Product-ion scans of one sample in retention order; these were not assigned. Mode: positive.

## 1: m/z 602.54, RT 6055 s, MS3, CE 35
#ProductMz	Abundance
319.339	100
265.221	80
263.238	55
320.425	48
527.519	29
264.204	25
245.279	24
209.337	20
266.363	20
285.376	20
259.138	15
277.490	14
338.799	13
191.339	12

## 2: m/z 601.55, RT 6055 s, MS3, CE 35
#ProductMz	Abundance
265.320	100
319.394	74
263.033	54
527.619	40
509.551	29
321.444	23
175.002	22
245.278	20
339.262	15
443.363	14
213.207	14
301.538	11
277.415	8
247.205	8

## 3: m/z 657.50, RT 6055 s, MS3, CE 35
#ProductMz	Abundance
598.495	100
184.093	33
474.386	24
390.948	23
475.007	16
250.322	14
629.551	9
222.129	5
229.408	5
429.298	4
391.675	4

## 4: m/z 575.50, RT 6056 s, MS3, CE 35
#ProductMz	Abundance
263.229	100
239.063	83
319.395	70
501.642	44
245.303	16
249.163	13
301.263	13
221.076	11
175.218	10
243.183	10
177.292	10
193.059	6
199.640	6
237.175	6

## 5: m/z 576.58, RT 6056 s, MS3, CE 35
#ProductMz	Abundance
319.421	100
263.368	93
239.070	87
501.522	69
245.283	44
313.406	32
189.061	25
361.499	20
301.300	20
175.194	20
502.685	19
213.353	17
297.441	16
199.174	14

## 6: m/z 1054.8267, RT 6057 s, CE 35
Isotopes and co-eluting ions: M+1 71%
#ProductMz	Abundance
601.520	100

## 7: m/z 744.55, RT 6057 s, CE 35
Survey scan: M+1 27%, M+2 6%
#ProductMz	Abundance
603.711	100
603.073	39
601.582	11

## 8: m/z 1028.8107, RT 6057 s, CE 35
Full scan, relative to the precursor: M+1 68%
#ProductMz	Abundance
575.599	100

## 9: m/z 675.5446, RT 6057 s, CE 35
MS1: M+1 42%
#ProductMz	Abundance
657.488	100
658.510	8
587.376	5
419.251	5
598.263	4

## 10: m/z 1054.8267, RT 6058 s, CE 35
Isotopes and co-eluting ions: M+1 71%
#ProductMz	Abundance
601.565	100
602.631	15

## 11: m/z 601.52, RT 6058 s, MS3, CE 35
#ProductMz	Abundance
319.506	100
263.221	62
265.208	51
379.787	44
323.361	34
227.273	30
247.362	27
509.668	25
583.157	25
317.636	24
203.326	20
175.180	20
321.148	19
245.451	17

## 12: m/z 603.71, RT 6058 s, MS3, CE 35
#ProductMz	Abundance
265.381	100
339.386	85
247.366	58
266.145	32
319.389	29
323.535	25
322.354	16
529.627	15
264.353	14
244.316	12
547.476	11
266.929	10
191.038	8
248.415	7

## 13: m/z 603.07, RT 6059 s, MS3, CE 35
#ProductMz	Abundance
339.355	100
265.267	73
214.052	40
266.291	25
264.491	20
547.667	18
320.436	18
256.393	14
226.252	12
193.322	12
529.493	10
222.235	10
511.553	10
263.398	9

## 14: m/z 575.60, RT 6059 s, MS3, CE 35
#ProductMz	Abundance
319.452	100
163.819	44
263.247	23
501.493	22
465.789	12
167.190	11

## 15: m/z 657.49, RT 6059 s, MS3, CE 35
#ProductMz	Abundance
598.268	100
474.363	60
236.304	31
598.896	13
250.371	5
264.397	4

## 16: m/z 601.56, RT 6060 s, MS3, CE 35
#ProductMz	Abundance
263.445	100
319.262	51
339.435	46
265.202	37
527.718	35
247.187	32
243.263	26
217.209	26
546.520	21
177.142	17
509.523	17
321.138	17
226.667	13
545.452	12

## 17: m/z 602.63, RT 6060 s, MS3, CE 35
#ProductMz	Abundance
266.380	100
264.257	90
527.666	87
263.323	83
190.061	54
338.156	52
265.467	49
320.228	32
319.243	30
335.641	27
246.465	24

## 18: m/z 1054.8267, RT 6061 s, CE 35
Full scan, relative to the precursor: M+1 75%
#ProductMz	Abundance
601.595	100

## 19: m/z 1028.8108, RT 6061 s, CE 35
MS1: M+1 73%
#ProductMz	Abundance
575.487	100

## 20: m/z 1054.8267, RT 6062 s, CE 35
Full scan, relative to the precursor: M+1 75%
#ProductMz	Abundance
601.573	100
602.560	12

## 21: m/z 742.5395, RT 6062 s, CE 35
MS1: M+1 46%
#ProductMz	Abundance
603.567	100
602.826	20
601.608	8

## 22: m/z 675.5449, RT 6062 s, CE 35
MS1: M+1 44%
#ProductMz	Abundance
657.466	100
658.396	6
598.382	5

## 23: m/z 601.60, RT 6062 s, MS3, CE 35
#ProductMz	Abundance
265.322	100
263.294	75
319.213	58
527.610	51
247.316	25
321.250	22
249.356	21
339.522	17
245.088	17
463.314	15
589.024	14
213.213	13
345.630	12
285.553	12

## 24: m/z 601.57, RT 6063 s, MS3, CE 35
#ProductMz	Abundance
319.414	100
265.356	87
263.269	47
509.687	46
283.356	40
279.546	38
321.489	38
453.473	34
336.938	31
247.296	29
491.525	26
527.634	19
272.992	18
293.161	16

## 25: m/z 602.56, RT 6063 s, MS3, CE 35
#ProductMz	Abundance
265.233	100
319.435	80
527.702	50
263.345	47
509.615	32
189.164	19
320.308	16
219.020	13
205.316	10
174.988	10
171.446	9
285.367	9
245.232	8
545.505	8

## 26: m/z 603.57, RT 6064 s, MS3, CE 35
#ProductMz	Abundance
265.302	100
339.398	78
321.610	74
267.329	38
319.357	31
340.433	28
192.990	24
546.650	23
264.530	22
403.312	21
266.372	20
320.261	17
307.312	15
245.411	14

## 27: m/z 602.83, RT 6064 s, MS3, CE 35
#ProductMz	Abundance
265.328	100
320.306	62
322.407	39
245.595	39
528.303	34
417.349	32
266.346	28
493.711	28
261.233	23
247.194	17
246.323	16
468.682	16
338.742	16
273.605	13

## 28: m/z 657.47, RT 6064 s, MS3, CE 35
#ProductMz	Abundance
598.402	100
474.710	24
264.437	11

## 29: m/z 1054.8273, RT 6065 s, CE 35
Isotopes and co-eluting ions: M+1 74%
#ProductMz	Abundance
601.598	100

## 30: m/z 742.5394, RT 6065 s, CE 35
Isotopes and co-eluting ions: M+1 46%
#ProductMz	Abundance
603.622	100
602.894	20
601.546	6

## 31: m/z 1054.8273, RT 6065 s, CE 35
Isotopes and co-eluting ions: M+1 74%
#ProductMz	Abundance
601.521	100
602.519	23

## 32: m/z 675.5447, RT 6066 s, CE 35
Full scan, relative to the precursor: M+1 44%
#ProductMz	Abundance
657.529	100
658.656	22
599.488	10
665.240	7
337.354	5

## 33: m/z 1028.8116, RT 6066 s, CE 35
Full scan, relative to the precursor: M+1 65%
#ProductMz	Abundance
575.526	100
576.605	41

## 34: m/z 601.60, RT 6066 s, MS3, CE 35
#ProductMz	Abundance
265.347	100
263.253	91
527.803	51
565.756	35
247.327	27
319.515	22
525.396	16
502.971	15
321.474	15
387.350	13
445.383	13
273.318	12
245.133	8
337.162	8

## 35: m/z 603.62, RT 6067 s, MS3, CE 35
#ProductMz	Abundance
339.309	100
265.319	98
321.222	35
266.386	33
177.121	29
528.859	25
529.655	24
264.192	21
286.392	17
247.019	17
493.728	15
319.423	14
245.159	13
320.436	12

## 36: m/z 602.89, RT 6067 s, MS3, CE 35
#ProductMz	Abundance
266.331	100
303.243	71
265.479	35
283.618	31
263.475	30
329.695	24
248.270	24
264.495	22
320.488	21
529.466	17
510.805	16
232.067	16
178.965	15
528.557	15

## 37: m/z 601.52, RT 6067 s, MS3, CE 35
#ProductMz	Abundance
263.233	100
203.396	83
319.281	68
245.359	60
265.329	47
321.502	37
190.970	34
205.086	32
249.582	30
545.550	27
247.055	25
515.231	25
364.927	21
313.432	18

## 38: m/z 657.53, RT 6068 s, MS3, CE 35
#ProductMz	Abundance
598.477	100
474.195	43
184.006	32
474.799	24
488.717	23
573.820	22
236.334	9
264.350	8
495.652	7
554.981	6
227.940	5

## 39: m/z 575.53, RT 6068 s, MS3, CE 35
#ProductMz	Abundance
239.264	100
177.067	88
235.559	67
305.295	23

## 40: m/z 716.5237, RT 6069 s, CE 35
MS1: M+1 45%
#ProductMz	Abundance
577.520	100
576.585	72
575.633	15

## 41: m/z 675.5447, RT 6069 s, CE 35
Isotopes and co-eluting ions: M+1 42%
#ProductMz	Abundance
659.527	100
658.734	76
589.583	50
473.288	19
494.694	19
660.189	13
421.441	13
339.179	12
445.372	12
588.616	11
581.936	9
525.519	9
449.382	9
313.318	8

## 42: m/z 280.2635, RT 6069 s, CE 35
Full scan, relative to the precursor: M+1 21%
#ProductMz	Abundance
263.154	100
245.211	44
165.113	4

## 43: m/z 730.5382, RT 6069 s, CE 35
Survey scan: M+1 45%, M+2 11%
#ProductMz	Abundance
589.603	100
580.615	7

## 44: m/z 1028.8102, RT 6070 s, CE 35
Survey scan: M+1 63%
#ProductMz	Abundance
575.497	100
576.522	46

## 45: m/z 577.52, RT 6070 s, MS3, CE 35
#ProductMz	Abundance
265.263	100
313.380	51
263.248	42
266.179	28
319.470	26
503.691	25
221.209	25
173.066	25
264.292	22
245.437	20
239.564	20
240.440	19
237.236	17
300.946	16

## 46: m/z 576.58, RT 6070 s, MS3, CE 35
#ProductMz	Abundance
320.326	100
314.511	52
264.268	50
265.572	32
188.805	31
390.072	29
263.227	29
301.383	28
175.027	27
319.504	26
261.360	24
335.167	24
321.328	21
249.189	18

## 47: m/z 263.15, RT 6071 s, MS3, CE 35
#ProductMz	Abundance
245.168	100
165.155	5
163.156	5
189.221	4
175.048	4

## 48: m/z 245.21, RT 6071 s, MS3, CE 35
#ProductMz	Abundance
175.171	100
189.126	83
161.062	60
147.104	54
163.155	45
203.144	39
132.932	35
135.143	22
149.077	22
121.083	15
217.272	14
119.234	13
150.999	13
177.119	11

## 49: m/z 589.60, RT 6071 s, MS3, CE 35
#ProductMz	Abundance
515.662	100
319.401	94
263.205	67
245.328	38
399.659	29
327.116	25
277.355	22
534.089	22
337.408	20
213.291	19
301.107	19
291.259	18
317.443	18
251.232	16

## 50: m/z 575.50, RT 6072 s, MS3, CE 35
#ProductMz	Abundance
319.453	100
501.742	96
175.053	39
263.274	22

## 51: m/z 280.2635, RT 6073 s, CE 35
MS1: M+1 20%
#ProductMz	Abundance
263.156	100

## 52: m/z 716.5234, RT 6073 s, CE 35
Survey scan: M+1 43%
#ProductMz	Abundance
577.588	100
576.645	45
575.480	9

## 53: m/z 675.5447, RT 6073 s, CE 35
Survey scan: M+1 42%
#ProductMz	Abundance
589.526	100
659.461	88
621.438	35
658.478	34
573.227	33
562.428	24
307.030	19
331.147	17
522.877	16
295.205	16
575.426	16
473.053	11
508.520	9
467.100	7

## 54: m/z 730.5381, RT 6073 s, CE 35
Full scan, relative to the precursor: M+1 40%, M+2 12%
#ProductMz	Abundance
589.589	100
580.608	8
713.256	5
575.517	4

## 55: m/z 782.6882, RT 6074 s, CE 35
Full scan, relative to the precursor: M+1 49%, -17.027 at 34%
#ProductMz	Abundance
765.435	100
764.410	99
579.602	66
509.340	53
467.530	44
747.665	42
694.579	40
607.596	39
481.794	34
643.786	34
525.129	31
536.731	30
697.340	29
746.823	29

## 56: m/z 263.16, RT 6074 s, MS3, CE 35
#ProductMz	Abundance
245.209	100
175.132	6
162.996	5
149.103	4
165.235	4
161.176	4

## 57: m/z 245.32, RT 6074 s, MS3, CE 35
#ProductMz	Abundance
175.085	100
163.116	86
189.091	83
161.139	79
203.099	66
147.101	66
149.151	43
133.035	36
217.218	35
135.044	31
119.077	21
122.974	13
151.140	12
121.106	10

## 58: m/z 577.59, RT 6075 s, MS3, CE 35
#ProductMz	Abundance
313.512	100
263.071	75
238.983	55
320.366	51
502.097	43
207.182	41
189.333	40
319.247	34
297.279	33
258.324	27
235.264	27
221.171	26
168.920	26
205.147	26

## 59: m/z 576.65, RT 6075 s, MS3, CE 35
#ProductMz	Abundance
263.148	100
265.382	55
245.437	54
301.356	48
235.358	48
240.168	46
246.282	39
502.558	36
158.295	35
190.146	35
320.352	31
520.390	30
335.769	26
249.297	24

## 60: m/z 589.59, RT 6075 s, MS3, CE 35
#ProductMz	Abundance
263.316	100
253.024	62
319.295	44
515.427	36
245.324	23
221.100	15
261.442	11
327.317	11
207.113	9
243.508	8
337.159	8
264.677	7
266.905	6
175.386	5

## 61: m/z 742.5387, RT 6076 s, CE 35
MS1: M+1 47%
#ProductMz	Abundance
601.523	100

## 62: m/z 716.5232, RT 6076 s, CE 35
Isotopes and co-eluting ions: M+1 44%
#ProductMz	Abundance
575.509	100

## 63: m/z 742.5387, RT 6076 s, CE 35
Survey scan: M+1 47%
#ProductMz	Abundance
602.537	100
601.563	42

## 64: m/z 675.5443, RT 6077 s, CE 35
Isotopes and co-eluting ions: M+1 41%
#ProductMz	Abundance
657.456	100
598.489	11
656.477	9
658.153	7
336.335	6
587.595	5
457.364	5
559.303	4

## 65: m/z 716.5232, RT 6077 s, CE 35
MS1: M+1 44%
#ProductMz	Abundance
575.497	100
576.519	11

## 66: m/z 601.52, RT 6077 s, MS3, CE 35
#ProductMz	Abundance
265.323	100
319.288	67
263.358	53
527.525	28
247.199	25
245.255	12
189.262	12
321.276	11
509.714	9
301.161	7
303.050	7
323.402	6
339.373	5
335.143	5

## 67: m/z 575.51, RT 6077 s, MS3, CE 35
#ProductMz	Abundance
263.218	100
239.164	73
501.489	67
319.314	59
245.223	37
177.035	25
301.115	22
175.218	17
277.253	14
519.627	13
335.293	13
163.204	8
188.987	8
249.044	8

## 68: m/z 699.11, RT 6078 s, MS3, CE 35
#ProductMz	Abundance
291.113	100
275.282	80
505.116	62
573.001	58
611.162	51
215.048	51
379.051	49
318.691	40
261.025	30
492.050	27
613.441	26
655.443	25
418.498	23
617.106	21

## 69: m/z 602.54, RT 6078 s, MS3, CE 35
#ProductMz	Abundance
265.242	100
320.299	79
319.377	59
415.740	54
527.682	53
263.302	39
245.465	38
386.416	38
175.148	31
528.473	31
205.367	28
387.420	28
545.469	28
302.492	23

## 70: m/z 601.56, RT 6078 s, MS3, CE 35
#ProductMz	Abundance
265.303	100
263.278	39
527.690	35
319.288	19
247.271	16
189.355	15
321.377	14
335.116	13
285.557	12
173.104	12
229.332	9
245.186	9
305.025	9
397.497	9

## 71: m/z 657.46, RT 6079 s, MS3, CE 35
#ProductMz	Abundance
598.455	100
474.347	25
184.164	14
552.183	14
488.764	7

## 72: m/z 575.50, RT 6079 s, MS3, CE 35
#ProductMz	Abundance
263.202	100
239.139	68
319.273	67
501.537	43
245.219	37
265.330	16
519.600	15
221.231	14
189.083	11
163.088	11
175.204	10
283.350	10
321.462	9
361.630	9

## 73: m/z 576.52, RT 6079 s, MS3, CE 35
#ProductMz	Abundance
263.309	100
319.401	82
239.036	76
501.539	50
245.154	31
301.493	20
175.184	14
249.158	14
221.380	13
265.288	12
313.300	11
519.537	9
187.147	9
177.155	8

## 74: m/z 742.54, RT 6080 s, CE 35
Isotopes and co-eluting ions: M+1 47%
#ProductMz	Abundance
601.529	100

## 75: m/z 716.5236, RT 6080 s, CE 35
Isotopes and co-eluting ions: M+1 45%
#ProductMz	Abundance
575.501	100

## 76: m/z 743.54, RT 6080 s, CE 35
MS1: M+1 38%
#ProductMz	Abundance
602.538	100
601.537	31

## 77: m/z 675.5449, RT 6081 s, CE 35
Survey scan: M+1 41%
#ProductMz	Abundance
657.482	100
336.338	9
598.502	5

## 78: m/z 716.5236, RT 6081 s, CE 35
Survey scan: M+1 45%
#ProductMz	Abundance
575.534	100
576.568	10

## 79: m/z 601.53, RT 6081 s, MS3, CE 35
#ProductMz	Abundance
265.272	100
319.412	59
263.250	49
527.601	36
247.184	34
245.290	20
339.479	16
321.414	15
491.866	15
191.166	12
189.008	12
545.711	11
175.177	11
203.183	9

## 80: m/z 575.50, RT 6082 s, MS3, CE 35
#ProductMz	Abundance
263.197	100
319.354	56
239.167	31
501.636	29
237.248	18
245.291	15
313.407	13
175.181	10
181.226	7
321.147	7
162.984	6
190.938	6
297.195	6
189.215	6

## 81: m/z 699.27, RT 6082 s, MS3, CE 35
#ProductMz	Abundance
592.955	100
417.203	67
573.262	52
378.314	34
379.220	31
461.261	29
460.289	22
611.332	21
282.694	21
291.139	13
335.996	9
595.542	9

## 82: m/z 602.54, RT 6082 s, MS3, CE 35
#ProductMz	Abundance
265.283	100
263.189	46
264.219	45
528.691	43
320.244	42
319.412	33
245.398	25
247.256	25
527.689	24
235.151	20
203.430	19
174.940	18
246.330	18
248.330	18

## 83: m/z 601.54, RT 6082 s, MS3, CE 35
#ProductMz	Abundance
263.048	100
319.348	87
265.451	84
527.884	57
203.118	45
339.437	44
245.301	34
355.286	33
194.050	31
368.301	27
526.184	23
215.142	17
255.610	16
373.440	15

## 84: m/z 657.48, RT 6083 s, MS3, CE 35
#ProductMz	Abundance
598.346	100
474.408	86
419.250	27
224.384	22
184.057	21
319.369	10
357.467	6
383.833	6
503.700	5

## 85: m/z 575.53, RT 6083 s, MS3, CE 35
#ProductMz	Abundance
263.298	100
239.056	55
319.403	53
501.461	27
245.154	14
189.167	14
221.160	12
175.011	12
265.313	12
163.013	11
313.378	10
249.178	9
177.067	8
361.583	8

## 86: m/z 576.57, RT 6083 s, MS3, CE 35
#ProductMz	Abundance
263.227	100
239.031	79
319.439	74
245.382	27
501.838	27
221.096	21
301.448	20
175.154	17
189.181	15
203.127	14
283.445	12
519.411	12
199.380	12
265.408	10

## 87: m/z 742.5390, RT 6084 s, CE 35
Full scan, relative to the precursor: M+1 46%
#ProductMz	Abundance
601.560	100

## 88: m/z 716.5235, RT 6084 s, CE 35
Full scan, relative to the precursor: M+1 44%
#ProductMz	Abundance
575.487	100

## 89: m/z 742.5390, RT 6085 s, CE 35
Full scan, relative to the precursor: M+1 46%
#ProductMz	Abundance
602.532	100
601.573	43

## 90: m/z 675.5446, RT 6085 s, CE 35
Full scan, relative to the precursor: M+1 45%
#ProductMz	Abundance
657.432	100
598.379	9
587.518	8
658.139	7
336.318	6
586.658	5
492.456	4

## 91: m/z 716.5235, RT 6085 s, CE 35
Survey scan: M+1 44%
#ProductMz	Abundance
575.515	100
576.565	10

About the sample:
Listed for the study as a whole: food metagenome, blank sample
Instrument: LTQ-FT (Thermo Fisher Scientific)
Run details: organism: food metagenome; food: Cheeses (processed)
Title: Untargeted metabolome analysis of foods using LC-MS (1)
Accession: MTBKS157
